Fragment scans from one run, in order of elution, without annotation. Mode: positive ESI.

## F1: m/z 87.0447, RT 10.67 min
<peaks>
53.0029:4
55.0550:10
59.0499:21
69.0706:49
87.0447:100
</peaks>

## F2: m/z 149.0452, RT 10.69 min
<peaks>
65.0393:17
73.0475:16
75.0269:20
91.0582:57
93.0345:14
105.0338:18
121.0288:100
121.0393:17
149.0452:34
</peaks>

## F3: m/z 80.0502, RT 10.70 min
<peaks>
53.0030:73
53.9981:12
57.8065:4
80.0502:100
</peaks>

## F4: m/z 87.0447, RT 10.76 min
<peaks>
53.0030:6
55.0550:8
59.0499:18
69.0705:53
87.0446:100
</peaks>

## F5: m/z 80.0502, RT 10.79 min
<peaks>
53.0029:74
53.9982:11
78.0092:3
80.0501:100
</peaks>

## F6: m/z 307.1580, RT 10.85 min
<peaks>
197.0125:22
198.9912:19
213.0070:42
214.9860:50
225.0424:16
229.0018:100
232.9963:33
241.0367:15
247.0129:47
257.0321:18
</peaks>

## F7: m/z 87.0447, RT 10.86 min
<peaks>
55.0551:10
59.0500:15
69.0706:53
87.0447:100
</peaks>

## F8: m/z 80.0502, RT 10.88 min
<peaks>
53.0029:81
53.1461:3
53.9981:11
56.8458:3
71.8678:4
80.0501:100
</peaks>

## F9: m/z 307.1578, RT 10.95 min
<peaks>
197.0120:31
198.9907:19
213.0068:36
214.9862:50
225.0436:21
229.0017:100
232.9963:38
247.0122:45
257.0322:18
307.1577:18
</peaks>

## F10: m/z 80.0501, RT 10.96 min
<peaks>
53.0030:71
53.9983:14
55.6983:4
59.6011:4
80.0502:100
</peaks>

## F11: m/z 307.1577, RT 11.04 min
<peaks>
197.0118:34
213.0068:39
214.9857:48
229.0015:100
232.9965:32
239.0571:17
241.0388:16
247.0121:48
257.0325:22
307.1585:16
</peaks>

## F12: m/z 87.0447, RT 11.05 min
<peaks>
55.0549:12
59.0500:21
69.0706:50
76.1020:4
87.0446:100
</peaks>

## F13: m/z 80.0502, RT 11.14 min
<peaks>
53.0030:72
53.9983:12
56.0469:4
80.0501:100
</peaks>

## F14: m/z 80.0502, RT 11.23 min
<peaks>
53.0030:80
53.9982:10
56.0635:4
80.0501:100
</peaks>

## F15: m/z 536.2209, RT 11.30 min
<peaks>
57.0706:14
74.0971:100
91.0578:5
218.9685:8
218.9941:38
299.0634:12
303.3238:7
</peaks>

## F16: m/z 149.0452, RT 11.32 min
<peaks>
65.0395:18
73.0475:15
91.0580:36
93.0341:12
105.0336:11
121.0288:100
121.0390:18
130.0287:8
144.9167:8
149.0452:22
</peaks>

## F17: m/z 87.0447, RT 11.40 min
<peaks>
55.0551:13
58.0742:5
59.0498:24
69.0706:49
87.0446:100
</peaks>

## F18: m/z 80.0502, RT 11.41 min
<peaks>
53.0030:69
53.9981:14
61.9638:4
80.0502:100
</peaks>

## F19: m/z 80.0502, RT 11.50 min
<peaks>
53.0030:71
53.9981:12
67.3552:5
80.0502:100
</peaks>

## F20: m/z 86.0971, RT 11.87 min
<peaks>
57.0707:100
58.0659:10
81.0194:6
86.0972:30
</peaks>

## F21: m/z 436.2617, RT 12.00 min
<peaks>
57.0706:21
74.0971:100
131.8974:5
157.0122:5
179.8251:5
213.7570:5
218.7457:7
218.7715:39
305.1699:5
</peaks>

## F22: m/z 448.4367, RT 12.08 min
<peaks>
57.0707:9
74.0972:100
218.2463:21
218.2733:17
303.3439:7
</peaks>

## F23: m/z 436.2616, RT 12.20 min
<peaks>
57.0706:19
74.0972:100
82.0380:5
91.9166:5
98.9877:5
166.8153:4
218.7990:39
284.2170:4
295.0315:5
303.3462:6
</peaks>

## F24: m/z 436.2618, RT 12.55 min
<peaks>
57.0706:13
72.6957:6
74.0972:100
76.1759:5
97.6355:4
106.3047:5
167.0639:5
218.3198:43
277.6897:5
380.4796:5
</peaks>

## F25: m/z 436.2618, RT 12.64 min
<peaks>
50.7764:4
57.0709:10
66.4834:5
74.0971:100
75.5528:5
124.2910:5
218.3259:43
229.2815:5
242.5031:5
242.6300:4
</peaks>

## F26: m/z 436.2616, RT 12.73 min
<peaks>
57.0707:14
74.0971:100
76.0893:6
137.9428:5
196.0884:5
</peaks>

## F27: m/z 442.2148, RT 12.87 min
<peaks>
56.9676:5
57.0706:11
74.0971:100
</peaks>

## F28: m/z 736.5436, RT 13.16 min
<peaks>
57.0707:17
74.0971:100
439.2024:7
495.2650:10
551.3282:5
</peaks>

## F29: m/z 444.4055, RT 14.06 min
<peaks>
57.0707:12
74.0972:100
218.2451:33
218.2712:14
303.3309:6
344.8870:5
416.0527:5
</peaks>

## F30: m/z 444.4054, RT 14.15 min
<peaks>
57.0708:14
74.0972:100
97.9168:5
218.2509:50
265.3285:6
273.7531:5
303.3302:10
</peaks>

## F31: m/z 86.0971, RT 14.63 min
<peaks>
57.0707:87
58.0659:62
59.9937:4
64.0640:4
75.9168:4
86.0971:100
</peaks>

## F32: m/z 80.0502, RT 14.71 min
<peaks>
53.0030:68
53.9981:12
69.9394:4
80.0501:100
</peaks>

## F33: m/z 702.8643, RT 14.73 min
<peaks>
53.9408:6
89.0603:8
90.9772:68
158.9646:58
226.9516:100
282.7773:6
293.7884:6
362.9324:6
398.7433:7
465.0897:5
</peaks>

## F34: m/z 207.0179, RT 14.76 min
<peaks>
115.9644:100
116.9723:10
133.9749:63
156.9909:10
165.1135:6
165.9915:4
184.0020:17
</peaks>

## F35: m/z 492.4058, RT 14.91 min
<peaks>
57.0706:14
69.9364:6
74.0972:100
76.8857:6
217.8852:21
217.9113:40
289.9764:6
303.3224:9
489.9213:7
</peaks>

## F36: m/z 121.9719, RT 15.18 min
<peaks>
80.9457:38
98.9563:9
116.9666:100
</peaks>

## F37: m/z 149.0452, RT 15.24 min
<peaks>
73.0474:32
75.0267:27
91.0580:100
93.0369:39
115.9706:64
116.9666:23
121.0288:47
131.9746:32
138.9862:31
149.0447:55
</peaks>

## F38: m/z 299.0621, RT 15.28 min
<peaks>
50.0186:6
220.0283:41
283.0304:16
285.0281:9
299.0623:100
</peaks>

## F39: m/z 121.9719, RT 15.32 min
<peaks>
80.9457:34
98.9560:10
116.9666:100
</peaks>

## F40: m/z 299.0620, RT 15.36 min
<peaks>
91.0576:6
203.9292:5
221.7424:10
221.7679:11
283.0291:22
285.0284:10
299.0624:100
</peaks>

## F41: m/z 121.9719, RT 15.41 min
<peaks>
80.9457:35
98.9561:8
116.9666:100
</peaks>

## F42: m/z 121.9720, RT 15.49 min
<peaks>
80.9457:32
98.9562:10
116.9666:100
</peaks>

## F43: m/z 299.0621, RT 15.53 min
<peaks>
69.8942:3
91.0580:6
220.0248:26
281.0495:8
283.0299:19
285.0279:9
299.0623:100
</peaks>

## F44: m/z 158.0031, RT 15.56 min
<peaks>
78.9978:7
95.0497:5
97.0082:33
106.9924:19
125.0029:100
148.0186:8
</peaks>

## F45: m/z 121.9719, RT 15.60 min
<peaks>
80.9457:34
98.9562:7
116.9666:100
</peaks>

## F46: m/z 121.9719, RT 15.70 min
<peaks>
80.9457:32
98.9561:9
116.9666:100
</peaks>

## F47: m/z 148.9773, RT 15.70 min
<peaks>
73.0476:39
75.0269:34
91.0581:100
93.0372:34
107.9062:16
115.9702:63
116.9666:23
121.0289:70
121.0392:20
138.9868:45
</peaks>

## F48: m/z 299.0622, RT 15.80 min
<peaks>
85.9299:3
91.0572:3
220.0124:6
220.0371:8
266.9996:5
268.9963:4
281.0518:4
283.0292:20
285.0270:13
299.0621:100
</peaks>

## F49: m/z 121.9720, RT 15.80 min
<peaks>
80.9457:33
98.9561:8
116.9666:100
</peaks>

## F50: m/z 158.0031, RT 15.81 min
<peaks>
78.9977:7
95.0498:6
97.0081:36
106.9924:21
125.0028:100
148.0182:7
</peaks>

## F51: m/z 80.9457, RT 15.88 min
<peaks>
53.0395:19
54.0347:9
56.9655:39
79.0550:100
80.9457:11
</peaks>

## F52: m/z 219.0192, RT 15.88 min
<peaks>
172.9931:51
194.9438:100
195.9431:29
196.0084:43
203.1428:94
</peaks>

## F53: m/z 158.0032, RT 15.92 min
<peaks>
78.9978:7
97.0082:33
106.9924:17
125.0029:100
148.0185:7
</peaks>

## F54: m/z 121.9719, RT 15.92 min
<peaks>
80.9457:40
98.9562:10
116.9666:100
</peaks>

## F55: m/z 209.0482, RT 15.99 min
<peaks>
92.0711:95
115.8980:85
121.1018:98
209.0475:100
</peaks>

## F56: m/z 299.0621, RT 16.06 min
<peaks>
50.0331:4
84.9467:5
91.0579:12
113.9145:4
191.2337:5
224.0536:12
268.9980:13
283.0309:18
285.0286:34
299.0618:100
</peaks>

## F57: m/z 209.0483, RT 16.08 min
<peaks>
56.1318:62
63.1253:49
69.4713:51
70.8682:61
79.0288:49
209.0483:100
</peaks>

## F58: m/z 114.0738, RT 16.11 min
<peaks>
69.0706:10
72.9379:11
73.0475:30
90.9483:5
91.0580:100
</peaks>

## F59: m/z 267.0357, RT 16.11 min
<peaks>
73.0474:41
91.0581:100
109.9724:12
229.0023:15
247.0124:13
252.9835:15
</peaks>

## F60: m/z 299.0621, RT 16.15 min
<peaks>
73.0473:11
91.0578:29
93.0632:8
181.9514:7
186.1422:8
220.0325:42
253.8762:9
268.9971:33
285.0275:73
299.0626:100
</peaks>

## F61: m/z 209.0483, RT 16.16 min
<peaks>
50.5365:36
64.7006:26
69.3093:26
119.9876:29
209.0478:100
</peaks>

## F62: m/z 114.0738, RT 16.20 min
<peaks>
69.0706:9
72.9378:8
73.0475:30
91.0579:100
</peaks>

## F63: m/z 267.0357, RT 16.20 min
<peaks>
73.0476:50
91.0580:100
106.0834:10
229.0018:20
252.9830:21
267.0324:24
</peaks>

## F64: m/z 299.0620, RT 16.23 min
<peaks>
91.0579:24
108.8668:9
145.8442:9
173.8523:9
220.0358:45
268.9976:31
276.1314:9
283.0279:16
285.0284:84
299.0620:100
</peaks>

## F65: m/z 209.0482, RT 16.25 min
<peaks>
54.0617:18
125.0825:21
192.9814:22
207.0333:25
209.0476:100
</peaks>

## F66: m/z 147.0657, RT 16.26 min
<peaks>
60.0451:7
73.0475:36
91.0580:100
114.0738:7
</peaks>

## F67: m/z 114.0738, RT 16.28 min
<peaks>
69.0706:8
72.9379:7
73.0475:30
91.0579:100
</peaks>

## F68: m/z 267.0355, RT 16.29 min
<peaks>
66.9151:10
73.0476:60
74.0682:8
84.9818:8
91.0580:100
149.0700:9
229.0016:26
252.9838:21
267.0317:19
</peaks>

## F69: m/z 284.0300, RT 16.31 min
<peaks>
73.0475:34
91.0577:33
93.0543:31
131.8750:19
267.9959:23
269.9773:100
270.0005:66
</peaks>

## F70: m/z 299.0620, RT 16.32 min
<peaks>
73.0473:15
91.0577:24
190.9006:11
220.0270:65
227.0395:13
268.9962:35
283.0273:11
285.0282:100
299.0620:87
</peaks>

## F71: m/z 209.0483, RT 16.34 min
<peaks>
92.9976:34
119.0962:35
125.0820:33
128.9496:32
207.0339:36
209.0479:100
</peaks>

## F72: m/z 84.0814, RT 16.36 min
<peaks>
53.0029:100
53.9983:28
56.0502:41
57.0537:16
84.0815:34
</peaks>

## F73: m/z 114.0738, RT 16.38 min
<peaks>
69.0706:9
72.9378:7
73.0475:32
91.0579:100
</peaks>

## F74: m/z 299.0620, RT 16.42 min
<peaks>
50.0787:7
75.0436:9
91.0576:32
167.8971:8
223.0425:29
227.0402:11
268.9962:28
283.0260:10
285.0286:100
299.0617:83
</peaks>

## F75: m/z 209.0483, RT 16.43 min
<peaks>
125.0827:35
127.1067:28
141.8284:26
204.2331:25
209.0483:100
</peaks>

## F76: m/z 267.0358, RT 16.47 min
<peaks>
73.0476:58
91.0579:100
149.9101:9
169.9037:12
229.0005:29
247.0131:10
252.9835:14
267.0330:18
</peaks>

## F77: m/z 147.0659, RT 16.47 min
<peaks>
60.0452:6
73.0475:37
91.0580:100
101.0713:4
114.0737:8
</peaks>

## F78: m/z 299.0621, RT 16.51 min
<peaks>
73.0476:9
91.0580:14
147.9141:8
170.0864:9
223.0452:27
268.9966:27
285.0285:100
299.0616:81
</peaks>

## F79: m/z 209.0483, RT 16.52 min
<peaks>
55.9127:35
125.0821:38
137.9406:39
167.0569:45
209.0485:100
</peaks>

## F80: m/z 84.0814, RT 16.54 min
<peaks>
53.0030:100
56.0503:48
57.0538:23
84.0813:31
</peaks>

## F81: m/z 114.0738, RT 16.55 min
<peaks>
69.0706:9
72.9379:7
73.0475:30
91.0580:100
</peaks>

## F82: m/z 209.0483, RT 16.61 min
<peaks>
91.0580:38
110.1504:33
125.0827:35
209.0485:100
</peaks>

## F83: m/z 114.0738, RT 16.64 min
<peaks>
69.0706:10
72.9378:7
73.0475:31
91.0580:100
</peaks>

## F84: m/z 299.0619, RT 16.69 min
<peaks>
73.0476:8
91.0581:24
98.9305:9
135.0765:8
157.0519:8
220.0219:43
220.0482:15
268.9970:31
285.0288:97
299.0621:100
</peaks>

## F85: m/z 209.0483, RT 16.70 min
<peaks>
69.0986:20
125.0824:37
209.0480:100
</peaks>

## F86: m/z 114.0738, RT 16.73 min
<peaks>
69.0706:9
72.9378:7
73.0475:31
91.0579:100
</peaks>

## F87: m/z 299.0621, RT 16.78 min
<peaks>
62.0810:8
73.0474:12
91.0580:19
220.0385:43
268.9973:31
285.0282:100
299.0613:51
</peaks>

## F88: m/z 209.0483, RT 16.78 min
<peaks>
107.0876:16
125.0828:21
161.0639:17
209.0485:100
</peaks>

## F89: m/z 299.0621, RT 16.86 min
<peaks>
73.0473:12
91.0577:20
158.0261:7
222.0808:17
227.0408:10
233.0086:8
268.9957:23
283.0518:10
285.0284:100
299.0616:74
</peaks>

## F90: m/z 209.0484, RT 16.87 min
<peaks>
50.6054:28
72.8559:30
77.4973:26
102.9090:27
122.7759:25
132.4193:27
167.2976:24
195.7010:28
209.0485:100
</peaks>

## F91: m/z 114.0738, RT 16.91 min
<peaks>
69.0706:10
72.9379:7
73.0475:31
91.0580:100
</peaks>

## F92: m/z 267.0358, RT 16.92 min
<peaks>
73.0474:45
91.0580:100
96.0035:10
184.8992:8
229.0014:36
252.9824:19
267.0332:14
</peaks>

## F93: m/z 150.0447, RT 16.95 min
<peaks>
60.0450:67
67.9354:62
81.0451:39
88.0399:46
104.0344:100
104.0710:42
105.9634:74
108.0557:69
108.0811:44
116.9666:95
</peaks>

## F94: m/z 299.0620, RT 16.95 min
<peaks>
55.9186:9
91.0577:29
162.0931:10
182.2145:11
190.8475:9
268.9971:27
285.0287:100
299.0616:86
</peaks>

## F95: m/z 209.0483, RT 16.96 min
<peaks>
90.9123:23
125.0824:65
154.9866:21
209.0481:100
</peaks>

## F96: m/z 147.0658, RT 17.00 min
<peaks>
60.0452:7
73.0475:36
91.0580:100
101.0715:5
114.0737:7
</peaks>

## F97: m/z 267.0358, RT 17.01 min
<peaks>
56.0512:10
61.9016:13
73.0476:55
91.0580:100
102.9287:13
224.1941:20
229.0023:22
252.9824:31
265.0192:21
</peaks>

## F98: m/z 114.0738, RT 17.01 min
<peaks>
69.0706:10
72.9379:10
73.0475:30
90.9484:5
91.0580:100
</peaks>

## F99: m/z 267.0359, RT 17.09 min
<peaks>
61.0108:10
73.0473:44
88.0681:10
91.0580:100
94.1013:11
96.9954:10
110.0667:12
229.0009:22
252.9841:19
265.0200:14
</peaks>

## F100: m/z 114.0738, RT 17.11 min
<peaks>
69.0706:11
72.9379:10
73.0475:33
90.9483:4
91.0580:100
</peaks>

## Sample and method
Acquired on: Q Exactive HF
Run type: pooled QC
Project: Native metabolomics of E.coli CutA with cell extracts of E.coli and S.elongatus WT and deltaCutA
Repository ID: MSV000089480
